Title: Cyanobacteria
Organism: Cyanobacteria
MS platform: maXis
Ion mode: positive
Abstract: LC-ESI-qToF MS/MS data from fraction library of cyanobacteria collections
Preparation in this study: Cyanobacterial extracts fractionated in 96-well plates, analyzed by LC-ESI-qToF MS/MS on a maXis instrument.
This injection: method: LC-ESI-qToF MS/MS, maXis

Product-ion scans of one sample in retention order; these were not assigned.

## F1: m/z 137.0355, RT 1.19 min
mzs = np.array([90.996,97.961,97.994,105.977,106.061,106.999,107.016,107.998,108.998,116.004,117.001,118.003,121.035,123.991,124.964,125.009,128.948,129.004])
intensities = np.array([8,9,29,7,9,44,7,10,10,100,12,7,8,8,7,17,8,9])

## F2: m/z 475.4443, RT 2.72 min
mzs = np.array([147.047,162.091,263.127,284.150,308.894,309.093,314.166,326.121,344.033,352.974,354.096,385.095,397.085,427.730,459.181,459.265,460.150,473.196])
intensities = np.array([84,79,84,65,67,64,76,100,78,72,64,64,64,69,65,72,69,64])

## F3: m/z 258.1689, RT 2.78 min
mzs = np.array([73.043,101.950,121.099,143.083,144.080,168.993,178.942,179.107,185.957,197.113,219.100,219.210,220.062,229.094,237.108,249.183,250.189,256.130])
intensities = np.array([25,25,30,23,25,25,29,41,29,38,100,24,26,26,25,30,25,41])

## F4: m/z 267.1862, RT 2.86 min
mzs = np.array([91.055,143.085,155.090,165.020,170.035,177.090,192.057,193.080,197.136,198.034,224.062,227.042,233.074,233.123,249.158,265.099,265.141,265.175])
intensities = np.array([68,54,57,57,54,59,54,64,59,55,65,63,54,63,61,95,100,57])

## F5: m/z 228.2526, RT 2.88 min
mzs = np.array([85.076,132.092,143.996,145.932,169.087,169.107,170.193,181.120,182.123,182.191,183.200,185.115,186.049,192.112,195.104,203.073,209.119,210.192])
intensities = np.array([27,33,28,29,27,30,34,28,29,100,29,54,28,29,51,31,54,33])

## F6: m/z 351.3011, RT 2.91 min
mzs = np.array([107.049,136.075,148.105,169.102,189.095,219.139,220.100,233.114,240.147,242.103,257.130,258.126,285.122,286.123,303.133,304.134,349.193,349.290])
intensities = np.array([23,23,24,21,21,23,24,30,25,30,67,55,44,35,100,26,60,22])

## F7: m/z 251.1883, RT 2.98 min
mzs = np.array([101.008,105.069,113.062,137.098,145.043,147.077,160.074,165.125,171.063,181.050,187.051,189.169,191.065,211.104,231.135,248.931,249.109,249.145])
intensities = np.array([36,60,42,34,42,82,35,39,32,38,39,37,38,33,33,35,49,100])

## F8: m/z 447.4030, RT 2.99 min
mzs = np.array([123.082,135.086,137.044,156.112,211.147,280.099,287.072,334.150,339.270,342.138,373.096,399.252,407.196,416.845,431.216,444.236,445.245,445.814])
intensities = np.array([74,63,100,65,67,57,57,61,68,64,86,64,60,59,61,57,95,59])

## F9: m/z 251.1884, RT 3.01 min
mzs = np.array([114.051,123.080,130.043,162.058,167.068,177.083,178.099,203.140,206.095,214.116,223.026,232.106,232.139,233.068,235.130,248.128,249.114,249.148])
intensities = np.array([26,29,29,25,30,26,32,39,26,26,29,30,27,26,33,29,59,100])

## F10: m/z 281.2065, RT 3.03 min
mzs = np.array([123.076,132.014,137.099,147.116,149.067,150.100,158.997,159.085,189.123,190.085,193.087,194.877,198.068,201.044,205.092,234.105,242.079,257.104])
intensities = np.array([60,65,66,73,61,61,72,62,64,100,62,65,61,71,64,69,61,67])

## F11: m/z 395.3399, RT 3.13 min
mzs = np.array([115.073,153.057,173.064,206.038,207.136,222.122,239.094,266.063,283.168,293.210,325.668,352.895,353.146,358.057,378.226,393.186,393.224,393.296])
intensities = np.array([20,24,21,21,20,21,20,20,23,20,23,22,21,24,20,43,100,25])

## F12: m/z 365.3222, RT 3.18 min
mzs = np.array([111.082,115.054,131.082,141.055,149.057,151.123,214.999,223.047,231.155,233.113,257.075,262.234,276.142,287.160,304.090,317.137,343.103,363.179])
intensities = np.array([37,40,37,36,40,41,41,36,36,41,36,39,62,42,39,57,40,100])

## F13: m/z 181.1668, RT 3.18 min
mzs = np.array([91.062,91.079,95.049,95.087,101.001,103.054,105.069,107.085,119.082,121.102,123.079,135.118,139.072,145.099,156.043,163.112,178.939,179.181])
intensities = np.array([23,22,21,26,95,23,31,48,44,40,21,70,25,23,25,100,20,23])

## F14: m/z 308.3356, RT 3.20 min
mzs = np.array([91.064,105.082,113.060,135.063,138.100,150.093,162.136,171.084,185.136,203.174,214.168,235.129,237.107,274.193,289.183,290.247,306.162,306.201])
intensities = np.array([16,14,14,14,18,16,17,13,13,14,14,16,15,14,19,100,17,21])

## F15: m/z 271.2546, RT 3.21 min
mzs = np.array([116.068,119.086,151.109,187.069,191.068,192.145,194.138,199.032,207.213,209.935,227.116,231.122,232.088,238.175,252.204,259.140,262.089,269.246])
intensities = np.array([75,100,88,98,97,88,92,98,76,86,76,83,76,81,83,78,93,80])

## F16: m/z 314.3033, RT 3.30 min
mzs = np.array([110.096,128.146,133.095,138.127,146.042,150.128,164.140,191.196,201.074,211.170,243.721,273.148,277.177,296.179,296.213,297.195,298.208,312.208])
intensities = np.array([13,14,14,27,14,13,20,12,15,13,13,16,15,16,56,19,16,100])

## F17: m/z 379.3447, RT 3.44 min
mzs = np.array([108.094,149.055,160.122,166.086,173.035,221.052,265.110,296.272,297.098,298.197,299.177,319.078,319.245,330.177,337.174,361.158,376.239,377.231])
intensities = np.array([31,22,23,25,23,22,22,22,22,24,28,25,23,26,29,33,22,100])

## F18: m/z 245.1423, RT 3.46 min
mzs = np.array([82.097,135.085,143.091,147.112,163.005,175.112,178.953,186.069,187.104,192.035,193.076,203.104,204.924,206.102,207.114,221.091,243.172,243.241])
intensities = np.array([20,22,21,21,22,23,20,21,23,20,21,100,25,22,22,21,20,22])

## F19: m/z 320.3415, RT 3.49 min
mzs = np.array([61.088,91.054,141.075,160.127,175.041,188.140,195.142,215.073,231.195,245.079,246.077,261.243,279.042,281.113,301.111,302.242,318.216,318.276])
intensities = np.array([7,7,9,7,7,10,8,9,7,100,13,7,9,8,9,14,11,10])

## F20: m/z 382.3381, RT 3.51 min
mzs = np.array([123.037,127.109,148.078,153.137,185.133,207.106,223.113,260.198,288.232,302.099,318.238,319.240,353.263,354.194,364.256,367.211,379.244,380.247])
intensities = np.array([15,24,16,16,15,18,15,26,14,22,100,37,14,15,14,17,16,41])

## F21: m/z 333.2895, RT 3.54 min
mzs = np.array([91.056,154.104,159.081,167.078,179.798,203.105,235.130,241.118,247.096,253.164,269.192,295.034,302.182,309.273,313.198,316.205,331.147,331.186])
intensities = np.array([9,9,9,9,10,11,13,13,13,10,9,10,15,10,9,12,18,100])

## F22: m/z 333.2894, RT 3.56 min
mzs = np.array([107.087,133.103,135.082,154.077,175.125,201.128,221.752,223.102,231.142,231.911,251.164,275.247,287.162,296.170,297.157,299.202,310.202,331.186])
intensities = np.array([14,15,13,11,11,18,11,12,13,12,12,11,13,13,11,14,13,100])

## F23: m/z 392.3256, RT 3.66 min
mzs = np.array([113.039,137.040,149.025,158.102,161.097,162.098,166.083,180.057,181.125,194.098,198.137,274.122,278.153,342.182,347.177,358.210,374.213,390.259])
intensities = np.array([46,99,41,44,52,42,34,35,34,36,36,38,35,41,40,43,100,74])

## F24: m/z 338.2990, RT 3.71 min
mzs = np.array([111.078,145.100,149.097,159.132,173.130,187.149,216.088,227.106,235.099,238.109,242.099,246.997,257.970,274.222,275.211,278.127,294.970,336.070])
intensities = np.array([52,58,60,65,53,53,59,52,54,53,70,62,100,99,80,54,53,53])

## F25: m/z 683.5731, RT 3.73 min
mzs = np.array([133.060,197.107,269.118,279.226,304.040,329.210,333.200,338.207,375.208,394.221,451.237,495.668,506.214,527.283,618.799,621.391,627.379,658.894])
intensities = np.array([44,46,46,42,39,39,44,68,53,44,50,39,43,44,47,100,40,39])

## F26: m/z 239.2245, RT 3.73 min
mzs = np.array([101.031,107.090,109.062,130.088,136.128,137.059,151.078,159.112,161.139,165.087,179.143,180.148,180.985,183.100,193.157,199.143,237.192,237.235])
intensities = np.array([7,8,9,7,8,16,9,8,8,7,100,8,15,10,8,8,8,10])

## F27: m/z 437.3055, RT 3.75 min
mzs = np.array([144.082,153.091,180.054,180.108,183.058,199.073,203.108,213.161,241.001,275.201,349.164,367.180,386.265,399.214,416.282,434.285,435.222,435.277])
intensities = np.array([28,31,48,33,28,28,29,28,30,28,41,27,46,27,35,67,44,100])

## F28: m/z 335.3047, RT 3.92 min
mzs = np.array([99.043,121.066,145.067,149.092,160.007,178.125,193.161,200.866,235.094,235.135,248.137,256.000,257.154,258.163,260.175,295.193,299.196,333.204])
intensities = np.array([40,49,33,33,43,35,35,35,38,38,49,44,35,34,37,71,36,100])

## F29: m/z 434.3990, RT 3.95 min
mzs = np.array([106.075,145.103,158.084,166.080,179.133,184.095,200.090,231.158,296.877,310.217,312.232,320.101,340.234,351.159,386.270,416.281,417.283,418.283])
intensities = np.array([7,6,6,7,6,14,6,7,7,7,7,8,7,7,9,100,22,8])

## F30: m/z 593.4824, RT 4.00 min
mzs = np.array([148.086,156.102,165.124,173.130,187.165,210.116,228.127,276.113,278.218,329.171,350.227,357.169,414.237,424.062,424.964,470.165,479.259,480.246])
intensities = np.array([91,84,80,84,79,87,84,79,100,89,84,82,93,79,87,82,93,89])

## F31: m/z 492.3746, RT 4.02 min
mzs = np.array([111.118,125.848,143.073,157.023,180.055,227.145,230.078,278.220,325.721,381.109,401.333,419.341,433.290,455.261,455.372,470.527,485.716,490.312])
intensities = np.array([36,39,36,38,46,40,38,38,41,38,53,46,43,36,100,41,53,58])

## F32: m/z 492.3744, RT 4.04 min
mzs = np.array([105.067,114.125,140.068,159.120,163.060,179.085,184.094,267.112,288.930,314.123,413.267,415.079,425.181,440.233,458.249,477.759,490.234,490.312])
intensities = np.array([69,83,76,75,68,77,79,68,80,68,88,73,68,100,88,81,83,88])

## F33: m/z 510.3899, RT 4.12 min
mzs = np.array([144.050,160.070,161.061,181.127,194.118,255.100,384.249,385.890,386.227,395.060,422.205,425.196,441.520,474.281,475.288,476.317,508.232,508.748])
intensities = np.array([13,12,14,23,15,12,16,13,32,13,30,12,14,100,39,18,37,13])

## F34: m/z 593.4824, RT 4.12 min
mzs = np.array([181.098,199.102,209.119,293.124,348.185,368.169,377.227,385.039,434.234,439.216,478.686,479.271,503.010,510.253,511.271,514.337,526.238,553.200])
intensities = np.array([62,66,63,68,73,79,75,60,71,62,73,77,74,93,100,68,66,63])

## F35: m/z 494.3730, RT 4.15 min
mzs = np.array([51.064,150.097,150.139,157.025,162.075,181.044,236.191,250.065,288.928,297.968,361.245,386.246,397.194,423.260,441.239,459.252,460.257,492.249])
intensities = np.array([3,3,3,3,3,3,3,3,3,3,3,3,3,4,4,6,3,100])

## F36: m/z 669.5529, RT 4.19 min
mzs = np.array([195.134,226.959,254.048,349.221,375.157,429.223,437.212,461.327,471.269,488.293,494.274,510.251,523.318,607.382,608.391,609.379,651.986,655.140])
intensities = np.array([29,32,35,29,31,37,60,54,34,29,30,46,96,100,65,40,32,29])

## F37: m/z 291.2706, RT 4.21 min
mzs = np.array([95.083,105.038,111.082,119.088,142.121,145.095,147.082,147.118,158.114,159.117,160.131,207.060,223.132,241.075,273.187,273.215,274.216,289.144])
intensities = np.array([40,42,42,43,64,41,62,46,66,44,100,54,76,43,59,85,58,50])

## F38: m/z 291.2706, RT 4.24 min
mzs = np.array([85.999,95.050,107.083,116.107,140.111,142.123,144.104,158.119,160.130,177.124,183.122,213.131,241.087,249.102,255.168,273.185,273.214,289.176])
intensities = np.array([25,25,45,24,27,35,27,36,85,26,29,23,23,24,29,100,65,32])

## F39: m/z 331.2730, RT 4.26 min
mzs = np.array([103.077,111.048,115.055,121.097,131.089,135.043,145.100,147.121,157.097,165.090,173.090,191.100,231.139,244.144,270.279,276.155,298.208,329.074])
intensities = np.array([8,9,9,12,8,10,18,9,7,9,10,8,11,11,8,8,7,100])

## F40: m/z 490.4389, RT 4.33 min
mzs = np.array([173.096,175.107,180.068,235.051,270.130,285.118,311.127,346.228,400.280,401.284,460.817,470.256,472.258,472.307,475.190,488.230,488.269,488.308])
intensities = np.array([38,37,39,37,38,39,39,43,48,39,39,51,42,70,46,48,100,38])

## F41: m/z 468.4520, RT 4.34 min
mzs = np.array([95.089,133.069,179.028,225.074,227.060,233.078,332.949,383.158,390.264,411.202,418.295,419.301,436.246,436.306,437.302,440.217,450.321,451.320])
intensities = np.array([40,46,49,42,44,42,43,44,43,42,92,71,42,100,54,48,62,53])

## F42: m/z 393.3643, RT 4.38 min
mzs = np.array([109.069,135.054,175.082,193.081,205.078,228.029,229.112,233.113,235.126,261.153,290.861,291.161,293.183,337.206,345.169,346.175,355.175,391.205])
intensities = np.array([34,31,29,100,27,31,30,72,27,44,29,42,31,31,96,36,37,88])

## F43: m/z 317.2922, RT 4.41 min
mzs = np.array([159.086,169.125,175.111,181.954,231.173,232.121,235.135,253.257,281.246,295.183,299.194,299.260,301.211,315.108,315.145,315.185,315.224,315.294])
intensities = np.array([11,11,9,9,11,9,9,11,13,9,15,16,14,19,13,13,100,19])

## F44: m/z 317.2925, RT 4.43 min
mzs = np.array([147.117,149.059,158.967,161.099,185.100,187.111,219.138,237.110,245.228,258.150,273.184,279.259,281.244,288.151,297.232,300.206,315.118,315.225])
intensities = np.array([10,10,9,11,10,9,9,10,10,9,12,9,10,9,9,9,9,100])

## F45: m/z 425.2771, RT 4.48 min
mzs = np.array([149.021,205.050,217.049,220.933,229.113,245.118,247.096,259.038,287.153,288.923,298.114,339.206,345.695,349.152,368.254,395.179,396.232,411.701])
intensities = np.array([21,33,21,12,13,12,100,12,19,16,12,12,12,12,14,13,21,12])

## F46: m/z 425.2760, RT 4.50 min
mzs = np.array([149.023,164.046,175.039,205.053,205.129,212.205,214.064,215.071,217.047,218.050,232.069,235.170,247.096,248.101,288.916,299.166,393.140,423.308])
intensities = np.array([15,8,13,22,11,9,11,12,22,13,13,9,100,19,10,9,15,17])

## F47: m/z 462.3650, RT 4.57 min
mzs = np.array([186.030,200.949,249.111,259.127,267.086,278.955,287.193,289.254,327.937,333.179,393.223,394.166,396.691,402.686,404.132,428.275,430.304,437.237])
intensities = np.array([66,61,70,62,86,66,66,70,65,61,69,75,65,72,100,70,65,62])

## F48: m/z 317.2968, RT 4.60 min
mzs = np.array([135.082,140.042,145.097,171.080,177.095,200.163,225.109,226.167,234.072,239.146,247.131,251.210,285.211,290.090,299.198,301.213,315.183,315.225])
intensities = np.array([9,9,9,9,11,9,11,9,9,10,11,9,10,9,66,9,20,100])

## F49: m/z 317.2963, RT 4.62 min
mzs = np.array([95.103,115.111,144.085,147.118,157.107,159.119,247.130,248.128,273.179,277.136,287.197,288.818,299.198,300.202,300.234,302.253,314.987,315.223])
intensities = np.array([4,4,4,5,4,4,6,4,5,4,4,4,100,12,4,5,6,34])

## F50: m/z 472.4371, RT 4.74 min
mzs = np.array([346.235,347.237,348.239])
intensities = np.array([100,27,8])

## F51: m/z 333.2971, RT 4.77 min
mzs = np.array([102.065,128.955,135.079,162.139,163.146,165.133,199.145,245.115,246.158,263.130,271.142,288.194,289.211,290.194,331.143,331.188,331.222,331.317])
intensities = np.array([36,25,32,26,25,31,49,42,100,27,45,29,30,31,29,41,69,29])

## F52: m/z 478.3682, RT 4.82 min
mzs = np.array([105.070,193.092,270.104,283.196,301.122,348.198,366.134,366.690,369.141,395.211,402.260,404.233,406.261,452.092,459.283,475.306,475.348,478.372])
intensities = np.array([69,72,68,62,74,66,66,85,63,85,68,72,65,75,66,92,100,65])

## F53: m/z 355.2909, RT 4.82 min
mzs = np.array([123.083,155.016,165.140,189.125,199.133,228.115,233.152,277.135,295.187,313.219,317.041,319.369,325.180,326.180,335.228,336.246,338.179,353.225])
intensities = np.array([25,32,25,28,30,34,27,25,29,26,26,33,100,25,37,30,27,32])

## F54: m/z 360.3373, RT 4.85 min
mzs = np.array([93.070,119.102,149.100,159.116,166.070,173.097,193.086,209.243,214.130,256.889,265.199,276.172,282.163,285.176,328.206,355.176,357.185,358.143])
intensities = np.array([72,68,94,66,83,100,71,77,66,65,75,74,66,63,77,71,68,66])

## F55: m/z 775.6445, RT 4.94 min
mzs = np.array([235.137,274.148,275.141,284.086,323.243,349.265,390.235,393.209,407.278,408.283,410.762,467.150,623.808,648.326,649.325,650.330,653.350,662.349])
intensities = np.array([13,26,12,20,12,12,17,17,39,13,14,15,14,100,40,40,17,22])

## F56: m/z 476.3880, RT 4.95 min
mzs = np.array([93.089,135.995,153.132,183.113,185.151,219.079,270.154,297.085,346.237,349.164,359.114,376.970,407.275,423.176,436.004,437.227,442.694,474.323])
intensities = np.array([84,78,69,73,72,70,69,75,80,69,69,73,100,67,80,69,84,72])

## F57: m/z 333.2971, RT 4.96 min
mzs = np.array([133.064,173.090,195.100,206.127,207.099,208.102,229.081,230.079,231.082,247.133,248.139,257.151,275.194,287.161,288.163,315.192,316.192,331.190])
intensities = np.array([7,8,8,33,100,17,17,8,7,18,7,7,11,49,15,12,10,8])

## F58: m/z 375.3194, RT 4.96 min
mzs = np.array([146.064,166.088,229.072,229.961,234.168,235.135,237.088,257.064,257.185,270.131,295.233,297.175,329.191,331.179,334.246,335.164,349.168,373.205])
intensities = np.array([54,79,68,56,65,63,60,56,54,77,73,64,56,96,56,55,100,58])

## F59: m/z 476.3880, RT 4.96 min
mzs = np.array([181.128,195.797,211.055,217.157,241.190,277.132,293.038,333.192,353.068,355.184,370.140,372.175,407.277,430.652,462.222,467.430,473.310,474.315])
intensities = np.array([77,69,68,61,70,68,70,63,68,65,79,73,100,75,63,62,100,65])

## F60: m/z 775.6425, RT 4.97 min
mzs = np.array([134.999,159.045,164.108,181.091,297.068,364.271,384.135,393.215,407.274,434.659,487.288,524.272,537.130,540.224,648.328,649.323,650.344,663.363])
intensities = np.array([22,20,21,18,18,17,16,17,81,20,18,18,24,17,100,40,41,27])
